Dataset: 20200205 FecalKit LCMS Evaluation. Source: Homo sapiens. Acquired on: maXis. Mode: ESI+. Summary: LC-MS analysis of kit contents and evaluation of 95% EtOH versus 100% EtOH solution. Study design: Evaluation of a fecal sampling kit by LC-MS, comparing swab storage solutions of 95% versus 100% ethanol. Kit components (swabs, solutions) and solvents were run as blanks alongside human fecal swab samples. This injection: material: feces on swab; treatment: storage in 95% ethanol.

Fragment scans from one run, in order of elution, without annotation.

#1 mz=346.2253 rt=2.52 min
DOMINANT at m/z 187.126, 215.122.
MAJOR at m/z 86.067.
MINOR at m/z 101.043, 110.045, 132.078, 142.100, 180.080, 188.130, 216.126, 217.033, 233.135, 267.054, 309.065, 344.163, 346.226.
TRACE at m/z 86.030, 143.095, 184.061, 190.075, 239.053, 344.201.

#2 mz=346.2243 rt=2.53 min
DOMINANT at m/z 187.126, 215.124.
MAJOR at m/z 86.066, 120.055, 267.053, 309.066.
MINOR at m/z 101.043, 131.025, 132.079, 136.998, 166.066, 180.082, 188.130, 216.124, 217.033, 221.041, 233.136, 239.056, 310.068, 329.103, 344.150, 346.221.

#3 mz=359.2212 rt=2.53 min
DOMINANT at m/z 200.122, 228.119.
MAJOR at m/z 86.066, 155.096, 183.095.
MINOR at m/z 116.044, 120.054, 141.079, 149.048, 166.071, 177.047, 201.109, 215.121, 217.119, 229.116, 232.104, 255.155, 296.132, 325.163, 342.140, 342.191, 359.218.

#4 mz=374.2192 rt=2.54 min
DOMINANT at m/z 86.066, 243.118.
MAJOR at m/z 132.076, 215.121, 374.219.
MINOR at m/z 120.056, 136.052, 150.034, 173.113, 197.111, 201.101, 205.080, 242.138, 245.171, 258.090, 261.135, 277.106, 315.155, 338.195, 356.142, 356.202, 372.146.

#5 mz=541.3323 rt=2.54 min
DOMINANT at m/z 229.139.
MAJOR at m/z 101.042, 185.110, 313.176.
MINOR at m/z 86.066, 130.041, 143.096, 157.113, 160.052, 162.033, 181.079, 200.123, 209.077, 215.123, 230.143, 241.071, 357.202, 497.237, 520.174, 538.204, 539.162, 539.214.

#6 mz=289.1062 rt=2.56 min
DOMINANT at m/z 289.107.
MAJOR at m/z 229.082, 230.088.
MINOR at m/z 86.067, 213.084, 231.092, 243.095, 271.092.
TRACE at m/z 84.049, 120.057, 130.063, 135.070, 137.038, 172.059, 183.070, 197.106, 214.059, 215.058, 225.111, 228.077, 245.105, 266.138.

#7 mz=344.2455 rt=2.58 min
DOMINANT at m/z 86.067, 213.144.
MAJOR at m/z 185.147, 199.161, 215.124, 227.159, 229.140.
MINOR at m/z 116.043, 129.079, 132.078, 180.083, 183.134, 187.126, 214.152, 231.155, 233.136, 245.170, 326.138, 342.125, 342.186, 342.230, 344.243.

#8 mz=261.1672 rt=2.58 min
DOMINANT at m/z 160.113.
MAJOR at m/z 86.066, 187.125.
MINOR at m/z 84.016, 104.024, 129.079, 133.060, 138.067, 143.095, 146.075, 161.115, 162.118, 171.026, 180.081, 201.086, 203.064, 215.117, 217.005, 217.118, 238.042, 243.154, 244.084.

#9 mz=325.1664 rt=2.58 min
DOMINANT at m/z 164.050, 182.062.
MINOR at m/z 126.066, 136.052, 165.055, 183.065, 323.189.
TRACE at m/z 83.055, 84.051, 86.068, 116.047, 120.054, 124.052, 127.071, 137.055, 162.073, 264.126, 305.090, 306.168, 307.151, 323.102, 323.145.

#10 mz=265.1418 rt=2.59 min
DOMINANT at m/z 166.067, 265.140.
MAJOR at m/z 120.055.
MINOR at m/z 95.021, 104.025, 128.037, 132.076, 133.052, 148.062, 165.081, 166.100, 204.080, 205.032, 207.097, 219.128, 225.107, 242.134, 247.116.
TRACE at m/z 105.027, 202.081, 211.095, 217.065.

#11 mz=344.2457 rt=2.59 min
DOMINANT at m/z 86.066, 185.147, 213.144, 229.141, 342.228.
MAJOR at m/z 211.127.
MINOR at m/z 116.046, 132.079, 180.080, 183.130, 184.134, 186.149, 187.125, 199.164, 200.146, 212.131, 214.146, 215.127, 227.162, 230.142, 245.172, 344.245.

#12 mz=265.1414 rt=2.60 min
DOMINANT at m/z 166.066, 265.142.
MAJOR at m/z 207.095.
MINOR at m/z 84.050, 86.065, 104.026, 120.056, 165.082, 167.068, 219.133, 221.063, 225.107.
TRACE at m/z 106.020, 143.096, 146.040, 149.038, 165.118, 211.128, 230.074, 246.096, 247.091, 263.132.

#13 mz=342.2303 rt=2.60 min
DOMINANT at m/z 229.140, 342.230.
MAJOR at m/z 86.067, 185.147, 213.144.
MINOR at m/z 134.072, 183.131, 211.127, 340.154.
TRACE at m/z 129.079, 130.039, 130.065, 132.077, 135.074, 196.081, 197.086, 203.076, 212.133, 227.161, 230.145, 245.172, 340.111.

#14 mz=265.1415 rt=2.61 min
DOMINANT at m/z 166.066, 265.142.
MAJOR at m/z 120.056, 207.097.
MINOR at m/z 104.026, 165.082, 167.071, 219.135, 225.105.
TRACE at m/z 81.001, 84.052, 86.066, 106.020, 146.040, 175.055, 183.095, 215.751, 219.098, 231.089, 247.045, 248.077, 263.125.

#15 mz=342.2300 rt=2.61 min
DOMINANT at m/z 229.139, 342.230.
MAJOR at m/z 86.067, 185.146, 213.143.
MINOR at m/z 134.071, 183.129, 199.162, 211.128, 230.143, 245.172, 340.109.
TRACE at m/z 120.056, 130.063, 132.078, 135.073, 136.052, 156.058, 227.161, 298.100, 322.100, 340.182.

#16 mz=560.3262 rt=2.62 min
DOMINANT at m/z 543.300.
MAJOR at m/z 89.031, 544.300, 560.326.
MINOR at m/z 86.066, 87.014, 111.018, 125.035, 133.063, 155.050, 159.071, 177.092, 182.060, 199.084.
TRACE at m/z 120.053, 156.055, 183.093, 187.090, 305.149, 425.147, 558.196, 558.266.

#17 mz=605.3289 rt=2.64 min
DOMINANT at m/z 244.115.
MAJOR at m/z 187.125, 391.190, 605.331.
MINOR at m/z 86.067, 120.055, 147.054, 215.123, 227.088, 245.117, 392.189.
TRACE at m/z 84.052, 116.045, 136.048, 188.129, 246.114, 354.191, 362.200, 602.324, 603.166, 603.223, 603.295.

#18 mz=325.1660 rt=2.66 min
DOMINANT at m/z 126.067.
MINOR at m/z 83.055, 127.072, 136.052, 165.034, 182.062, 183.047, 200.075, 308.140, 323.136, 325.163.
TRACE at m/z 84.054, 86.067, 120.057, 137.036, 164.052, 201.078, 261.136, 305.127, 307.141, 309.144, 323.183.

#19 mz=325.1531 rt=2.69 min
DOMINANT at m/z 126.067, 263.149, 325.153.
MAJOR at m/z 307.140.
MINOR at m/z 83.054, 86.066, 127.069, 136.051, 164.051, 165.035, 182.063, 200.073, 264.153, 308.142, 323.135.
TRACE at m/z 116.045, 120.055, 180.080, 183.050, 261.137, 305.127, 323.188.

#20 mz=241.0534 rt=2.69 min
DOMINANT at m/z 241.055.
MAJOR at m/z 181.028.
MINOR at m/z 160.098, 179.086, 194.071.
TRACE at m/z 84.049, 85.035, 86.067, 91.025, 116.052, 129.080, 130.059, 152.036, 156.019, 159.045, 161.086, 174.032, 181.104, 195.043, 196.123, 222.145, 223.116.

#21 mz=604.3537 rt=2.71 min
DOMINANT at m/z 587.327, 604.353.
MAJOR at m/z 89.031, 133.062, 588.332.
MINOR at m/z 87.015, 99.016, 111.018, 131.046, 155.048, 173.066, 177.093, 195.103, 203.125, 285.158.
TRACE at m/z 117.069, 125.036, 134.066, 221.134, 261.117, 305.149, 589.328.

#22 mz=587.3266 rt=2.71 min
DOMINANT at m/z 587.325.
MAJOR at m/z 89.031, 133.062.
MINOR at m/z 87.015, 99.016, 111.017, 155.048, 159.070, 177.094, 215.124, 287.138, 305.148, 325.152, 543.298, 584.233, 585.217, 585.231.
TRACE at m/z 86.065, 173.062, 199.082, 331.163, 349.177.

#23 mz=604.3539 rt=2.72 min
DOMINANT at m/z 587.327, 604.355.
MAJOR at m/z 89.030, 588.330.
MINOR at m/z 83.019, 86.068, 87.016, 99.016, 125.034, 133.062, 155.050, 173.062, 177.092, 195.106, 199.077, 228.126, 393.200, 589.336, 601.325, 602.165, 602.250, 602.285.

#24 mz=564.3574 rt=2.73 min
DOMINANT at m/z 547.331, 564.357.
MAJOR at m/z 89.030, 133.063.
MINOR at m/z 86.068, 90.035, 177.092, 221.122, 548.328, 549.336, 562.272.
TRACE at m/z 120.055, 162.069, 167.052, 175.075, 185.075, 188.051, 218.059, 265.149, 309.183, 503.306, 562.213.

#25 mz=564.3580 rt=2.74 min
DOMINANT at m/z 133.061, 547.330, 564.356.
MAJOR at m/z 89.030, 177.093, 548.333.
MINOR at m/z 86.066, 87.013, 120.056, 180.081, 216.053, 221.122, 316.109, 549.345, 562.153, 562.186, 562.233, 562.288, 562.322.
TRACE at m/z 134.063, 175.078, 441.267.

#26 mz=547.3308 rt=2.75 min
DOMINANT at m/z 89.031, 133.063, 547.329.
MAJOR at m/z 177.093.
MINOR at m/z 86.065, 120.054, 136.053, 159.071, 175.078, 180.081, 208.083, 221.121, 223.131, 244.117, 265.153, 318.146, 532.171, 544.297, 545.184, 545.252, 545.298, 545.342.

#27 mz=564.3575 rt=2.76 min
DOMINANT at m/z 547.331, 564.356.
MAJOR at m/z 89.030, 133.061, 177.094, 180.082, 217.102, 548.337.
MINOR at m/z 86.066, 120.056, 163.024, 219.136, 221.121, 225.111, 244.113, 279.118, 337.154, 549.331, 561.312, 562.192, 562.286, 562.326.

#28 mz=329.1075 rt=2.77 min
DOMINANT at m/z 184.024, 329.107.
MINOR at m/z 84.051, 120.056, 126.032, 158.045, 185.025, 243.048, 255.122, 283.097, 312.081, 327.137.
TRACE at m/z 86.065, 122.036, 147.091, 156.027, 180.084, 263.096, 284.112, 310.106, 313.165, 327.082.

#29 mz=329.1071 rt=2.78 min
DOMINANT at m/z 184.024, 329.108.
MINOR at m/z 84.050, 124.051, 126.030, 138.032, 140.048, 156.024, 180.084, 182.075, 185.027, 227.080, 283.102, 311.111, 327.171.
TRACE at m/z 86.069, 114.996, 147.022, 151.038, 225.064, 284.098, 312.111.

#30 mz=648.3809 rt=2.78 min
DOMINANT at m/z 631.354, 648.382.
MAJOR at m/z 89.030.
MINOR at m/z 87.016, 99.016, 133.062, 155.049, 632.358, 633.355.
TRACE at m/z 111.017, 131.046, 134.068, 173.060, 177.091, 195.105, 261.118, 287.130, 305.145, 499.267, 646.222, 646.313, 646.356.
